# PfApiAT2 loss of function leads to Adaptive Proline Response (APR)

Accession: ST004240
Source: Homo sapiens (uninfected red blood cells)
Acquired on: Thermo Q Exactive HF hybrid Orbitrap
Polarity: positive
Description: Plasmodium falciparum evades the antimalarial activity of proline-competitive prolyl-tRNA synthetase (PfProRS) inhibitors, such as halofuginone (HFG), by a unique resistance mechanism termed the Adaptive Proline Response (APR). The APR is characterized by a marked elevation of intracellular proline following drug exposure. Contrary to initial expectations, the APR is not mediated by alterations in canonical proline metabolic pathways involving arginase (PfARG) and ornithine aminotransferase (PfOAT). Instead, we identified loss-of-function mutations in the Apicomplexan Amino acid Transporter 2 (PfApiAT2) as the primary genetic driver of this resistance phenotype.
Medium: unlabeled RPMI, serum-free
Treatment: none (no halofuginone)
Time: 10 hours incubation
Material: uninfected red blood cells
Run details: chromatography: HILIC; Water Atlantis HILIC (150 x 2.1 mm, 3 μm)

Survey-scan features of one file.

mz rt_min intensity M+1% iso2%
273.257 1.81 4.5e5 22 -
247.242 1.81 4.2e5 - -
502.243 1.81 4.2e5 30 -
163.148 1.81 3.5e5 - -
227.033 1.81 3.3e5 - -
299.273 1.81 3.1e5 - -
387.361 1.81 2.9e5 - -
381.315 1.81 2.6e5 40 -
315.195 1.81 2.6e5 - -
92.587 1.81 2.4e5 - -
151.148 1.81 2.3e5 - -
255.210 1.81 2.1e5 - -
137.132 1.81 2.1e5 - -
191.179 1.81 2.0e5 - -
395.315 1.81 2.0e5 - -
624.170 1.82 9.7e5 - -
660.147 1.82 4.8e5 - -
193.050 1.82 3.2e5 - -
641.223 1.82 2.0e5 - -
200.972 1.82 1.1e6 - -
570.318 1.82 4.8e5 - -
386.349 1.82 3.8e5 - -
393.285 1.82 3.2e5 - -
105.070 1.82 3.0e5 - -
683.137 1.82 2.5e5 - -
313.237 1.82 2.4e5 - -
624.501 1.82 2.2e5 - -
452.373 1.82 2.0e5 - -
457.329 1.82 8.9e5 27 -
409.331 1.82 7.9e5 22 -
620.363 1.82 4.8e5 - -
399.325 1.82 4.4e5 40 -
376.259 1.82 2.8e5 - -
760.185 1.82 2.3e5 - -
438.157 1.83 6.6e5 23 40
545.350 1.83 6.3e5 - -
435.346 1.83 4.4e5 28 -
581.365 1.83 3.5e5 - -
576.410 1.83 2.5e5 42 -
327.133 1.83 3.4e5 - -
385.346 1.84 1.3e6 - -
413.266 1.84 2.3e5 - -
686.583 1.84 2.3e5 - -
279.112 1.84 1.0e6 22 -
676.658 1.84 7.4e5 52 -
522.238 1.84 6.7e5 24 -
658.648 1.84 5.5e5 48 -
484.183 1.84 2.7e5 - -
311.139 1.84 2.2e5 - -
674.643 1.85 1.8e6 47 -
656.633 1.85 1.2e6 49 -
277.128 1.85 9.6e5 17 -
434.207 1.85 5.3e5 31 -
446.207 1.85 3.3e5 - -
470.419 1.85 2.9e5 32 -
696.624 1.85 2.2e5 54 -
660.628 1.85 2.1e5 - -
448.186 1.85 1.3e6 29 -
418.175 1.85 1.0e6 32 -
672.629 1.85 9.2e5 52 -
654.617 1.85 6.3e5 50 -
203.091 1.85 5.7e5 - -
72.180 1.85 4.7e5 - -
157.049 1.85 4.2e5 - -
662.643 1.85 3.5e5 48 -
70.179 1.85 3.1e5 - -
644.632 1.85 2.8e5 45 -
656.278 1.85 2.5e5 - -
671.270 1.85 2.4e5 48 -
606.348 1.85 2.1e5 40 -
494.228 1.85 2.1e5 - -
72.069 1.86 1.0e6 - -
70.067 1.86 7.5e5 - -
72.067 1.86 4.0e5 - -
345.144 1.86 3.6e5 - -
70.066 1.86 2.8e5 - -
668.594 1.86 1.7e6 50 -
71.845 1.86 7.4e5 - -
635.616 1.86 4.4e5 32 -
71.843 1.86 2.7e5 - -
655.275 1.87 6.4e5 - -
71.956 1.87 3.1e5 - -
174.149 1.87 2.2e5 - -
644.597 1.87 1.4e6 42 -
626.586 1.87 1.0e6 44 -
211.109 1.87 8.9e5 - -
634.612 1.87 8.3e5 - -
581.239 1.87 6.7e5 31 -
616.601 1.87 6.7e5 49 -
454.173 1.87 5.3e5 - -
626.268 1.87 5.1e5 - -
98.984 1.87 4.7e5 - -
269.164 1.87 4.4e5 - -
155.047 1.87 3.2e5 - -
599.276 1.87 2.5e5 - -
405.165 1.87 2.5e5 - -
642.578 1.87 2.4e5 44 -
622.612 1.88 5.3e5 41 -
604.602 1.88 4.2e5 45 -
315.170 1.88 2.3e5 - -
632.596 1.88 2.0e5 - -
657.254 1.88 7.1e5 40 21
178.086 1.89 1.5e6 11 -
618.581 1.89 5.1e5 49 -
600.571 1.89 3.6e5 52 -
432.191 1.89 2.0e6 30 -
625.264 1.89 1.2e6 - -
455.225 1.89 6.2e5 21 -
415.232 1.89 3.3e5 - -
470.168 1.89 3.0e5 - -
574.555 1.89 2.7e5 39 -
657.288 1.89 2.4e5 45 -
255.149 1.89 2.3e5 - -
663.241 1.90 8.8e5 39 12
210.112 1.90 8.0e5 14 -
384.274 1.90 2.6e5 - -
401.341 1.90 9.4e5 31 -
339.300 1.90 4.4e5 21 -
450.269 1.90 3.8e5 30 -
301.118 1.90 3.1e5 - -
269.211 1.90 2.7e5 - -
592.566 1.90 2.7e5 - -
436.254 1.90 2.3e5 - -
71.250 1.90 2.1e5 - -
576.571 1.90 2.1e5 - -
441.209 1.91 4.0e5 26 -
373.139 1.91 3.3e5 - -
401.216 1.91 2.3e5 - -
391.149 1.91 2.3e5 - -
281.128 1.91 2.1e5 - -
510.224 1.91 6.7e5 32 -
564.534 1.91 6.2e5 38 -
566.550 1.91 5.8e5 40 -
548.540 1.91 5.7e5 43 -
546.524 1.91 4.1e5 50 -
297.123 1.91 3.0e5 - -
633.231 1.92 8.8e5 39 -
254.102 1.92 3.5e5 - -
427.193 1.92 2.4e5 - -
354.284 1.92 2.3e5 - -
484.163 1.92 8.2e5 26 27
480.213 1.92 4.9e5 28 -
556.441 1.92 3.8e5 31 -
303.289 1.92 3.4e5 19 -
274.164 1.92 2.3e5 - -
146.060 1.92 7.1e5 - -
389.170 1.92 4.1e5 - -
536.504 1.92 3.4e5 34 -
270.131 1.92 3.3e5 - -
242.102 1.92 2.7e5 - -
273.123 1.92 2.0e5 - -
399.250 1.93 1.6e6 16 -
560.501 1.93 8.6e5 42 -
299.139 1.93 7.0e5 - -
357.144 1.93 5.6e5 27 -
289.273 1.93 4.1e5 21 -
518.493 1.93 3.1e5 39 -
170.081 1.93 2.5e5 - -
267.113 1.93 2.2e5 - -
163.075 1.93 4.2e5 - -
416.214 1.93 3.0e5 - -
239.127 1.93 2.5e5 - -
703.706 1.94 4.0e5 56 -
620.435 1.94 4.2e5 35 -
275.258 1.95 1.4e6 18 -
415.211 1.95 1.0e6 - -
432.237 1.95 3.0e5 - -
292.284 1.95 2.8e5 - -
237.185 1.95 2.3e5 - -
75.185 1.95 2.1e5 - -
353.268 1.95 2.0e5 - -
164.107 1.95 4.4e5 - -
227.183 1.96 2.5e5 - -
321.315 1.96 1.7e6 23 -
409.174 1.96 1.2e6 25 -
227.128 1.96 6.7e5 17 -
75.074 1.96 5.4e5 - -
420.404 1.96 5.1e5 26 -
84.584 1.96 4.7e5 - -
509.279 1.96 4.5e5 35 -
724.526 1.96 3.6e5 53 -
339.323 1.96 3.3e5 - -
136.021 1.96 2.6e5 - -
75.185 1.96 2.6e5 - -
403.377 1.96 2.5e5 - -
408.307 1.96 2.3e5 - -
244.190 1.96 1.2e6 15 -
208.169 1.96 3.4e5 - -
108.081 1.96 2.3e5 - -
226.180 1.97 1.5e6 - -
144.982 1.97 3.8e5 - -
673.659 1.97 3.3e5 44 -
376.297 1.97 3.1e5 - -
191.143 1.97 1.9e5 - -
120.056 1.98 7.1e5 - -
290.159 1.98 3.3e5 - -
324.325 1.98 2.7e5 - -
312.325 1.98 9.5e5 21 -
387.180 1.98 7.3e5 30 -
247.226 1.98 4.4e5 - -
356.278 1.98 3.5e5 - -
542.250 1.98 3.3e5 - -
645.291 1.98 3.0e5 - -
350.289 1.98 2.9e5 - -
333.263 1.98 2.8e5 - -
404.206 1.98 2.4e5 - -
325.118 1.99 8.8e5 21 -
647.644 1.99 6.8e5 33 17
392.372 1.99 5.4e5 25 -
375.346 1.99 3.2e5 - -
297.253 1.99 4.9e5 19 -
271.107 2.00 4.8e5 17 -
403.280 2.00 4.2e5 - -
500.179 2.00 2.9e5 - -
192.138 2.00 1.0e6 17 -
664.461 2.00 3.6e5 33 -
378.357 2.00 3.0e5 - -
538.483 2.00 2.8e5 44 -
195.123 2.00 2.8e5 - -
233.211 2.00 2.6e5 - -
520.472 2.00 2.3e5 - -
419.144 2.00 2.1e5 - -
492.212 2.00 2.1e5 - -
347.315 2.01 9.9e5 25 -
376.318 2.01 8.1e5 - -
284.294 2.01 4.0e5 25 -
113.060 2.01 3.8e5 - -
390.312 2.01 2.5e5 - -
215.128 2.01 2.3e5 - -
194.154 2.01 2.1e5 - -
364.341 2.01 1.1e6 26 -
282.279 2.01 6.6e5 - -
448.186 2.01 3.9e5 - -
329.149 2.01 7.6e5 20 -
224.091 2.02 1.9e6 11 -
212.201 2.02 8.5e5 19 -
287.139 2.02 5.9e5 19 -
152.070 2.02 5.8e5 - -
327.133 2.02 2.3e5 - -
333.299 2.02 1.7e6 - -
350.326 2.02 1.5e6 19 -
345.144 2.02 1.1e6 18 -
595.254 2.02 1.1e6 42 -
368.315 2.02 1.0e6 21 -
627.244 2.02 8.8e5 38 -
374.302 2.02 8.2e5 23 -
565.566 2.02 6.4e5 45 -
184.097 2.02 6.4e5 - -
583.255 2.02 5.3e5 - -
359.159 2.02 3.8e5 - -
395.363 2.02 3.2e5 - -
343.128 2.02 2.8e5 - -
157.086 2.02 2.2e5 - -
225.112 2.02 2.0e5 - -
340.320 2.02 2.0e5 - -
361.175 2.03 7.3e5 24 -
228.232 2.03 3.4e5 - -
335.294 2.03 2.5e5 - -
171.138 2.03 2.5e5 - -
343.164 2.03 2.0e5 - -
149.059 2.03 1.9e5 - -
249.206 2.03 1.1e6 15 -
496.244 2.03 2.0e5 - -
397.294 2.04 1.5e6 24 -
537.535 2.04 8.8e5 31 -
190.032 2.04 7.1e5 - -
151.096 2.04 5.3e5 - -
419.276 2.04 4.6e5 27 -
393.165 2.04 4.5e5 - -
271.154 2.04 4.0e5 - -
285.123 2.04 3.4e5 - -
428.336 2.04 3.2e5 30 -
207.058 2.04 3.0e5 - -
173.153 2.04 2.5e5 - -
403.149 2.04 2.5e5 - -
278.247 2.04 2.0e5 - -
256.263 2.04 4.8e5 - -
324.274 2.04 4.3e5 - -
447.404 2.04 2.3e5 - -
277.200 2.04 2.1e5 - -
307.247 2.05 1.5e6 14 -
400.305 2.05 1.1e6 25 -
464.430 2.05 8.9e5 26 -
326.305 2.05 7.6e5 22 -
348.289 2.05 4.3e5 - -
376.305 2.05 4.0e5 - -
110.060 2.05 3.3e5 - -
187.096 2.05 3.0e5 - -
99.044 2.05 2.4e5 - -
305.268 2.05 2.2e5 - -
169.086 2.05 9.6e5 - -
324.289 2.05 9.5e5 28 -
220.082 2.05 8.2e5 - -
291.252 2.05 7.7e5 - -
347.218 2.05 7.5e5 - -
233.174 2.05 7.0e5 - -
225.148 2.05 6.0e5 - -
436.399 2.05 5.1e5 - -
139.075 2.05 4.5e5 - -
308.279 2.05 4.4e5 - -
139.111 2.05 3.7e5 - -
165.091 2.05 3.2e5 - -
283.153 2.05 2.9e5 - -
383.278 2.05 2.8e5 - -
367.209 2.05 2.7e5 - -
237.148 2.05 2.7e5 - -
171.101 2.05 2.6e5 - -
253.143 2.05 2.5e5 - -
207.138 2.05 2.3e5 - -
235.169 2.05 2.1e5 - -
294.263 2.05 1.9e5 - -
183.101 2.05 9.1e5 - -
408.368 2.05 6.1e5 - -
200.201 2.05 5.9e5 - -
277.237 2.05 4.7e5 - -
250.177 2.05 4.4e5 - -
111.081 2.05 4.2e5 - -
382.316 2.05 4.2e5 - -
109.065 2.05 3.4e5 - -
223.133 2.05 2.8e5 - -
197.117 2.05 2.7e5 - -
643.238 2.05 2.4e5 - -
239.164 2.05 2.2e5 - -
382.295 2.05 2.1e5 - -
177.127 2.05 2.1e5 - -
256.227 2.06 1.8e6 19 -
613.265 2.06 1.4e6 27 -
370.331 2.06 1.2e6 25 -
350.305 2.06 8.6e5 23 21
366.299 2.06 8.4e5 24 -
394.352 2.06 7.4e5 - -
141.091 2.06 6.9e5 - -
308.243 2.06 6.8e5 - -
673.285 2.06 6.7e5 31 -
508.457 2.06 6.6e5 40 -
599.249 2.06 6.2e5 36 -
179.143 2.06 6.1e5 - -
97.065 2.06 5.7e5 - -
240.195 2.06 5.5e5 - -
121.101 2.06 5.4e5 - -
494.192 2.06 5.1e5 28 -
137.096 2.06 5.0e5 - -
464.181 2.06 4.7e5 - -
482.228 2.06 4.6e5 35 -
308.294 2.06 4.3e5 - -
645.291 2.06 4.2e5 48 -
251.164 2.06 4.2e5 - -
377.325 2.06 4.0e5 - -
389.134 2.06 4.0e5 - -
172.169 2.06 3.9e5 - -
172.133 2.06 3.8e5 - -
225.196 2.06 3.8e5 - -
359.123 2.06 3.7e5 - -
235.154 2.06 3.7e5 - -
229.180 2.06 3.6e5 - -
354.248 2.06 3.6e5 - -
371.123 2.06 3.6e5 - -
179.106 2.06 3.5e5 - -
258.097 2.06 3.5e5 - -
182.081 2.06 3.5e5 - -
480.176 2.06 3.4e5 - -
157.122 2.06 3.4e5 - -
524.452 2.06 3.4e5 - -
450.202 2.06 3.4e5 - -
391.341 2.06 3.3e5 - -
125.096 2.06 3.2e5 - -
659.270 2.06 3.1e5 - -
194.081 2.06 3.0e5 - -
279.180 2.06 2.9e5 - -
259.154 2.06 2.9e5 - -
384.310 2.06 2.8e5 - -
209.117 2.06 2.8e5 - -
294.242 2.06 2.5e5 - -
240.086 2.06 2.5e5 - -
121.065 2.06 2.3e5 - -
129.091 2.06 2.1e5 - -
417.154 2.06 2.1e5 - -
311.221 2.06 2.0e5 - -
584.258 2.06 2.0e5 - -
163.133 2.06 1.9e6 - -
361.139 2.06 1.9e6 23 -
175.148 2.06 1.8e6 12 -
488.358 2.06 1.7e6 24 -
590.426 2.06 1.6e6 39 -
212.092 2.06 1.5e6 10 12
444.331 2.06 1.4e6 28 -
198.052 2.06 1.3e6 - -
327.216 2.06 1.3e6 21 -
345.226 2.06 1.2e6 - -
532.384 2.06 1.2e6 35 -
309.205 2.06 1.2e6 18 -
363.310 2.06 1.2e6 20 -
198.076 2.06 1.1e6 - -
190.957 2.06 1.1e6 - -
347.159 2.06 1.0e6 20 -
245.138 2.06 1.0e6 - -
183.078 2.06 1.0e6 - -
200.164 2.06 9.6e5 - -
331.128 2.06 9.1e5 - -
372.346 2.06 8.4e5 21 -
